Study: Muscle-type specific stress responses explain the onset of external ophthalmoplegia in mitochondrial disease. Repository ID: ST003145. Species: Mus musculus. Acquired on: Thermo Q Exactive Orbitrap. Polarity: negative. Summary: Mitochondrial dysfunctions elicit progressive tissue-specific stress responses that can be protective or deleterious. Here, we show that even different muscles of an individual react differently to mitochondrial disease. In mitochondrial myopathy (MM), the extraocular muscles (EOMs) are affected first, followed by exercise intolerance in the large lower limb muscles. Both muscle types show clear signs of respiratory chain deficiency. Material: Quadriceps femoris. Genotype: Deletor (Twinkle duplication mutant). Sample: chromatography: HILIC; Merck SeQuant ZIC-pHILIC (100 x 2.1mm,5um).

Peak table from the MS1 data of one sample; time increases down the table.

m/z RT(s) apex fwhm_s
159.103 147 6.4e5 5
229.145 147 6.2e5 6
173.118 147 4.2e5 7
135.045 148 2.6e6 5
190.055 148 2.4e6 5
101.061 148 1.8e6 6
163.017 148 4.2e5 8
60.980 149 8.2e6 8
96.970 149 2.3e5 8
56.996 150 6.9e6 12
336.895 150 4.8e5 24
389.877 150 3.3e5 17
294.904 152 6.2e6 88
356.904 152 1.4e6 61
115.040 152 4.1e5 17
61.006 153 5.8e6 10
103.041 154 6.1e5 14
250.940 155 6.1e5 42
325.904 155 5.0e5 18
140.978 156 2.0e6 86
117.056 156 7.2e5 14
172.992 157 1.6e6 14
484.850 157 8.4e5 44
151.040 157 6.7e5 13
138.020 157 5.2e5 18
440.887 159 8.2e5 50
268.924 159 6.0e5 19
506.832 160 9.5e5 48
93.035 160 7.7e5 12
62.013 160 5.1e5 61
85.030 160 4.5e5 23
103.077 161 4.3e6 23
334.897 161 4.1e6 81
144.976 161 3.9e6 92
87.045 161 6.3e5 28
129.017 161 4.0e5 23
400.868 162 3.8e6 77
272.922 162 3.5e6 81
149.001 162 1.3e6 18
91.022 162 9.8e5 22
100.002 162 7.4e5 42
179.012 162 3.2e5 12
312.914 163 1.8e6 39
612.799 163 7.8e5 20
462.868 163 4.7e5 30
229.935 163 4.0e5 46
367.882 164 1.1e6 15
389.877 164 4.1e5 8
57.034 164 3.2e5 6
347.886 166 1.3e6 61
96.970 166 3.1e5 16
60.980 167 8.1e6 11
206.950 168 3.9e6 111
60.997 168 2.4e6 25
60.011 168 6.9e5 13
166.954 168 3.2e5 20
401.871 169 2.4e5 9
122.968 170 8.0e6 13
75.009 171 3.5e6 7
440.861 173 1.1e6 63
116.072 173 3.6e5 62
431.868 173 3.1e5 12
60.988 174 1.6e6 3
218.103 174 1.0e6 11
102.057 174 2.9e5 5
546.824 175 3.5e5 43
378.886 176 1.0e6 46
73.030 176 3.6e5 34
60.021 177 4.5e5 14
60.008 179 3.6e5 19
115.040 180 2.4e5 11
295.907 181 2.8e5 9
167.961 182 3.3e5 9
89.002 183 1.9e5 13
62.997 184 8.3e6 20
60.981 186 5.3e6 5
61.006 187 7.0e6 9
60.980 187 6.6e6 6
75.007 187 1.6e6 11
103.015 188 2.3e5 9
61.006 189 7.0e6 6
60.981 189 3.0e6 5
121.041 189 2.3e6 16
75.026 189 1.6e6 36
115.077 189 2.9e5 18
75.002 190 3.4e5 18
188.935 190 3.3e5 25
75.015 190 3.2e5 12
59.985 191 1.2e6 33
122.968 193 5.7e6 8
62.013 194 3.5e5 15
71.012 195 1.1e6 26
59.025 195 4.3e5 36
188.986 196 6.4e5 22
60.980 197 3.3e6 7
129.017 197 3.2e5 20
115.002 198 6.2e5 28
89.061 198 5.3e5 15
176.976 198 4.9e5 30
94.028 198 2.4e5 11
121.041 200 3.9e6 11
59.014 200 3.0e6 7
122.968 201 4.7e6 6
61.005 202 5.7e6 4
165.041 202 3.1e5 26
59.014 204 2.8e6 8
94.981 204 6.8e5 18
115.040 204 2.6e5 12
74.992 205 1.1e6 13
75.011 207 2.0e6 22
229.936 207 2.6e5 18
546.824 209 3.1e5 20
60.980 210 6.8e6 13
59.014 210 3.0e6 29
60.980 212 2.2e6 9
61.006 214 8.1e6 14
121.041 214 6.5e6 15
154.088 214 4.8e5 9
116.072 214 3.5e5 13
130.087 214 3.2e5 7
213.079 214 2.5e5 6
135.971 217 7.4e5 12
60.988 218 1.9e6 8
114.937 218 5.0e5 8
117.056 219 7.7e6 5
190.055 219 4.4e6 5
126.936 219 3.3e6 3
135.045 219 3.2e6 5
129.056 219 2.9e6 6
77.040 219 2.9e6 3
134.047 219 2.6e6 5
101.061 219 2.4e6 5
128.085 219 2.1e6 3
243.160 219 1.7e6 5
237.125 219 1.5e6 6
133.087 219 1.4e6 3
93.035 219 1.2e6 6
143.072 219 1.1e6 5
143.090 219 8.3e5 5
129.019 219 6.6e5 8
115.077 219 4.3e5 10
124.992 221 4.3e6 5
87.046 221 3.9e6 6
175.073 221 1.2e6 6
147.067 221 4.9e5 6
67.030 222 3.9e6 6
151.051 222 2.4e6 6
103.015 222 2.8e5 35
85.030 223 7.0e5 13
100.988 223 3.0e5 14
61.006 225 8.1e6 10
122.968 225 5.9e6 10
60.999 225 1.3e6 6
347.886 225 1.0e6 26
114.069 225 7.6e5 7
440.887 225 5.5e5 43
229.145 225 3.6e5 7
137.036 226 3.2e5 7
140.978 228 1.3e6 78
61.057 228 3.2e5 12
56.996 229 5.4e6 15
143.108 229 4.8e5 6
189.943 229 3.7e5 33
129.019 229 2.6e5 13
114.056 229 2.3e5 17
122.968 230 6.3e6 8
130.087 231 4.9e5 15
336.895 232 4.8e5 14
268.924 232 4.1e5 48
59.025 232 3.8e5 19
325.904 232 3.3e5 14
389.877 232 2.9e5 5
162.023 233 1.2e6 11
129.020 233 3.8e5 11
103.041 237 2.6e6 11
115.040 237 1.0e6 11
56.996 240 5.8e6 8
60.007 240 7.5e5 13
59.014 242 2.9e6 11
100.002 242 6.9e5 23
204.067 242 3.9e5 9
122.968 243 6.0e6 9
62.013 243 5.6e5 77
188.944 243 3.5e5 20
191.020 245 2.3e5 11
61.006 246 8.4e6 5
60.021 246 4.6e5 82
59.997 246 4.0e5 15
87.045 246 3.1e5 15
59.014 247 3.0e6 14
188.935 249 4.0e5 43
237.125 250 2.9e5 7
61.031 252 5.4e5 78
143.108 252 3.6e5 48
114.020 252 2.0e5 7
212.002 255 1.6e6 13
87.009 257 5.1e6 8
218.104 258 7.0e6 16
56.996 258 4.9e6 14
240.085 258 9.5e5 12
132.013 258 3.5e5 12
96.970 259 1.9e5 13
145.051 262 7.2e6 14
60.007 262 5.2e5 25
85.030 262 3.3e5 12
57.976 263 1.2e6 9
73.030 264 3.1e6 16
111.020 264 1.3e6 12
262.067 264 3.8e5 14
61.006 265 8.4e6 7
122.968 265 5.8e6 16
59.014 265 2.8e6 9
115.077 267 2.3e5 12
250.940 269 4.5e5 78
56.996 270 5.1e6 22
91.040 270 3.5e5 49
129.019 270 2.1e5 12
80.012 271 3.8e6 88
130.051 271 8.3e5 9
204.913 271 2.5e5 12
266.090 272 3.9e5 14
137.036 272 3.4e5 18
134.047 273 2.3e6 15
110.976 273 8.2e5 14
129.019 273 3.6e5 8
237.125 273 3.3e5 21
61.005 274 6.7e6 8
268.924 278 2.5e5 5
91.029 280 2.7e5 7
144.976 281 2.6e6 51
188.944 281 3.2e5 20
163.061 281 2.6e5 7
85.030 283 3.3e5 19
71.014 283 2.7e5 6
103.015 283 2.6e5 26
87.045 283 2.0e5 8
129.019 284 4.0e5 8
215.129 284 1.8e5 8
61.006 285 8.1e6 6
60.981 285 6.1e6 5
367.883 287 5.4e5 18
116.072 287 3.4e5 51
166.018 288 6.4e5 18
189.943 293 3.9e5 50
103.041 294 1.8e6 22
89.022 295 9.3e5 11
122.968 297 5.3e6 62
227.202 297 4.4e5 8
188.935 297 3.7e5 14
59.025 297 3.3e5 39
59.014 299 2.8e6 13
60.997 301 1.7e6 5
60.011 301 5.8e5 10
61.006 302 3.5e6 5
143.108 302 4.1e5 27
237.125 304 2.9e5 13
61.006 305 3.3e6 7
112.052 306 5.9e6 14
196.029 306 8.5e5 26
168.067 306 2.7e5 15
129.019 307 3.8e5 23
91.040 307 2.8e5 13
289.141 308 9.2e5 19
89.021 309 1.4e6 13
89.022 311 4.6e6 24
113.055 311 4.2e5 12
160.062 312 1.3e6 26
60.980 314 5.7e6 6
60.996 314 4.1e6 6
60.982 314 1.1e6 8
181.051 318 8.0e5 20
62.013 320 3.8e5 12
204.064 321 5.3e5 19
188.046 323 1.6e6 41
248.054 326 4.5e5 12
89.115 327 6.7e5 12
60.009 328 6.6e5 15
91.029 329 7.9e6 21
178.018 329 4.4e5 28
227.202 329 4.0e5 16
80.965 329 3.6e5 9
75.009 330 3.8e5 11
187.048 332 8.7e5 17
233.084 333 1.0e6 18
333.095 333 6.9e5 18
371.009 333 5.5e5 18
111.020 334 4.3e6 15
243.062 334 3.4e6 14
327.045 334 7.1e5 18
237.125 334 3.9e5 8
89.047 335 7.1e6 12
87.009 335 2.1e6 21
305.037 335 1.1e6 15
265.044 336 2.1e6 13
87.045 336 1.4e6 14
85.030 336 6.5e5 22
89.029 337 2.7e6 14
226.101 337 4.6e5 9
89.114 339 9.1e5 18
89.017 340 1.7e6 18
157.048 340 1.2e6 14
72.993 340 4.3e5 14
225.098 341 2.6e6 15
129.017 341 2.4e6 38
201.038 341 1.7e6 20
189.058 341 1.0e6 15
129.019 341 5.2e5 27
227.202 341 4.5e5 5
60.980 342 6.2e6 12
173.007 343 7.5e5 13
400.868 343 5.4e5 12
129.056 343 5.2e5 29
71.014 346 2.3e6 25
89.035 346 1.3e6 15
60.999 346 9.1e5 20
87.009 347 2.5e6 15
89.115 347 8.7e5 9
89.012 347 6.1e5 36
89.010 347 3.8e5 11
179.056 348 3.3e6 18
186.046 349 5.8e6 41
59.014 350 3.1e6 48
75.009 350 3.7e5 35
135.031 351 6.1e6 5
103.041 351 2.1e6 7
73.030 351 2.5e5 15
61.006 353 7.8e6 7
60.980 353 7.5e6 9
256.236 354 6.3e5 43
121.041 355 7.6e5 80
262.977 356 1.4e6 16
302.970 357 7.4e5 19
227.202 357 4.6e5 51
278.951 357 4.3e5 15
293.052 358 1.3e6 10
60.010 358 1.3e6 5
146.966 358 6.4e5 8
136.028 358 3.8e5 15
197.006 360 4.0e6 14
119.035 360 3.3e6 10
240.996 360 5.4e5 16
315.034 361 9.3e5 9
116.036 361 8.1e5 9
236.998 361 6.2e5 16
172.987 361 5.2e5 16
96.970 361 3.1e5 30
60.980 362 6.9e6 6
61.005 362 6.3e6 3
193.072 362 1.3e6 15
219.014 362 8.9e5 15
134.023 362 8.2e5 14
337.016 362 5.4e5 13
62.013 363 3.8e5 15
212.980 365 4.2e5 17
152.002 365 2.8e5 15
198.009 365 2.2e5 7
115.040 365 1.9e5 8
103.015 367 5.3e6 5
100.986 371 8.1e6 31
89.048 371 4.1e5 31
310.878 371 2.2e5 8
272.922 374 3.4e5 29
379.071 374 2.9e5 16
122.968 375 2.4e6 45
135.971 375 5.0e5 29
61.006 376 7.9e6 8
126.905 376 1.7e6 10
129.019 376 1.1e6 44
150.017 377 1.6e6 10
147.066 377 8.0e5 8
60.022 377 4.3e5 63
60.021 377 3.9e5 48
135.066 378 7.9e5 35
103.041 379 4.5e6 6
178.041 379 1.4e6 17
255.981 379 3.7e5 6
189.088 379 2.9e5 10
357.089 380 2.3e6 17
190.010 380 6.5e5 14
237.125 380 5.5e5 33
244.906 380 5.3e5 52
217.083 380 3.4e5 17
61.006 382 6.6e6 5
103.041 383 4.7e6 9
183.028 384 2.3e5 14
85.030 385 5.3e5 35
204.088 385 4.8e5 24
235.082 385 3.6e5 19
100.986 386 6.1e6 9
71.014 387 2.7e5 17
349.095 387 2.5e5 9
195.045 389 5.4e5 16
60.996 390 1.9e6 8
201.113 390 5.7e5 17
59.025 391 6.5e6 10
348.092 391 1.1e6 21
160.098 391 1.0e6 17
142.996 391 5.7e5 14
158.119 392 8.4e5 17
102.057 392 2.2e5 22
